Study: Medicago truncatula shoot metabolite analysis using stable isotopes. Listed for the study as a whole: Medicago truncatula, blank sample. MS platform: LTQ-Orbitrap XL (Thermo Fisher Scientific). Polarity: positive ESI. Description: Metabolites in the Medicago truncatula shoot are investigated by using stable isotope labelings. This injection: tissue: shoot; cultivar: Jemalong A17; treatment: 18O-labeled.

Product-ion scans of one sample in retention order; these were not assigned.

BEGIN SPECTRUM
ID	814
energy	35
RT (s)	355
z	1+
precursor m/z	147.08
|m/e|relative abundance [%]|
|:---|:---|
|130.03|100|
|101.06|2|
END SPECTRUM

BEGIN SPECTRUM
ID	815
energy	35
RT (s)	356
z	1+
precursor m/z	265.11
|m/e|relative abundance [%]|
|:---|:---|
|122.05|100|
|144.02|51|
|133.04|22|
|156.09|4|
END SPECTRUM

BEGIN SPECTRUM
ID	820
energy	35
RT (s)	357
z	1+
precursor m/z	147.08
|m/e|relative abundance [%]|
|:---|:---|
|129.97|100|
|101.04|2|
END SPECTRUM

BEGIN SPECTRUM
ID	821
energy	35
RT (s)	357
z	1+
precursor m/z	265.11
|m/e|relative abundance [%]|
|:---|:---|
|122.03|100|
|144.02|53|
|133.09|11|
|156.07|4|
END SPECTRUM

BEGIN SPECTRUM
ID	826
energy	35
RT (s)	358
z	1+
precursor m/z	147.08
|m/e|relative abundance [%]|
|:---|:---|
|129.99|100|
END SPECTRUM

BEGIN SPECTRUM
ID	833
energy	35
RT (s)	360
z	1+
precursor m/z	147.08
|m/e|relative abundance [%]|
|:---|:---|
|130.03|100|
END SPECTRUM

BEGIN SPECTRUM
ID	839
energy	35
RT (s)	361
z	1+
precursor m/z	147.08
|m/e|relative abundance [%]|
|:---|:---|
|130.04|100|
END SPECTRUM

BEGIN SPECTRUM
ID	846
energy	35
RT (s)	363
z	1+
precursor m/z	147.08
|m/e|relative abundance [%]|
|:---|:---|
|130.04|100|
END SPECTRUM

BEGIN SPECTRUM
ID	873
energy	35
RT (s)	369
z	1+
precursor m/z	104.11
|m/e|relative abundance [%]|
|:---|:---|
|86.98|100|
|86.07|35|
|59.99|31|
|88.02|4|
|76.00|4|
|75.07|3|
END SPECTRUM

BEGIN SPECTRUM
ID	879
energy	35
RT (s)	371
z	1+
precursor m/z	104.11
|m/e|relative abundance [%]|
|:---|:---|
|87.06|100|
|85.98|39|
|59.92|17|
|88.09|3|
END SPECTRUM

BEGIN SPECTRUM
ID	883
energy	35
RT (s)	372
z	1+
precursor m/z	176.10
|m/e|relative abundance [%]|
|:---|:---|
|159.03|100|
END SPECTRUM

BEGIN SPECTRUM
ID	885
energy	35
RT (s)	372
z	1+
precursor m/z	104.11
|m/e|relative abundance [%]|
|:---|:---|
|86.97|100|
|86.00|46|
|60.01|30|
|88.08|4|
END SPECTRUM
